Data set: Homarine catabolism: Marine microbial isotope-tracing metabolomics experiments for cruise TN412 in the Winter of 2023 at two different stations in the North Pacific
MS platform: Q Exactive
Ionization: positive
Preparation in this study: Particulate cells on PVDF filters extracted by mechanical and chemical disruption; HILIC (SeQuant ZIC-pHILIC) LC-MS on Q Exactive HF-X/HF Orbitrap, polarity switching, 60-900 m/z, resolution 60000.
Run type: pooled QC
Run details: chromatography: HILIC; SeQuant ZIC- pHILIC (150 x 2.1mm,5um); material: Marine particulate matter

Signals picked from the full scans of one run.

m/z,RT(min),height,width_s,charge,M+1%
351.216,2.20,5.0e4,9,-,-
67.042,2.20,4.3e4,7,-,-
66.035,2.20,3.1e4,10,-,-
285.133,2.22,7.2e4,11,-,-
181.026,2.22,4.6e4,5,-,-
164.136,2.22,3.5e4,9,-,-
258.054,2.22,3.4e4,17,-,-
102.092,2.23,2.6e5,99,-,-
356.191,2.23,2.0e5,6,-,-
330.191,2.23,8.4e4,9,-,-
352.197,2.23,4.2e4,5,-,-
193.134,2.23,4.2e4,32,-,-
228.232,2.23,3.7e4,5,-,-
112.200,2.23,3.1e4,12,-,-
84.081,2.25,4.4e4,21,-,-
226.905,2.25,4.1e4,35,-,-
165.076,2.25,3.2e4,4,-,-
116.017,2.26,6.9e4,5,-,-
315.301,2.26,6.4e4,13,-,-
228.171,2.26,6.0e4,8,-,-
217.155,2.26,5.6e4,5,-,-
144.102,2.26,5.4e4,5,-,-
361.147,2.26,5.0e4,5,-,-
233.112,2.26,4.2e4,16,-,-
101.060,2.26,4.2e4,11,-,-
142.123,2.26,3.9e4,6,-,-
112.062,2.26,3.7e4,5,-,-
386.202,2.26,3.4e4,6,-,-
207.102,2.26,3.2e4,5,-,-
229.107,2.28,2.0e5,4,-,-
292.175,2.28,2.0e5,4,-,-
342.176,2.28,1.2e5,4,-,-
295.165,2.28,9.8e4,5,-,-
120.081,2.28,7.7e4,5,-,-
116.071,2.28,5.8e4,28,-,-
396.275,2.28,5.3e4,7,-,-
283.103,2.28,4.6e4,11,-,-
97.065,2.28,4.4e4,19,-,-
324.165,2.28,4.1e4,6,-,-
230.140,2.28,3.9e4,8,-,-
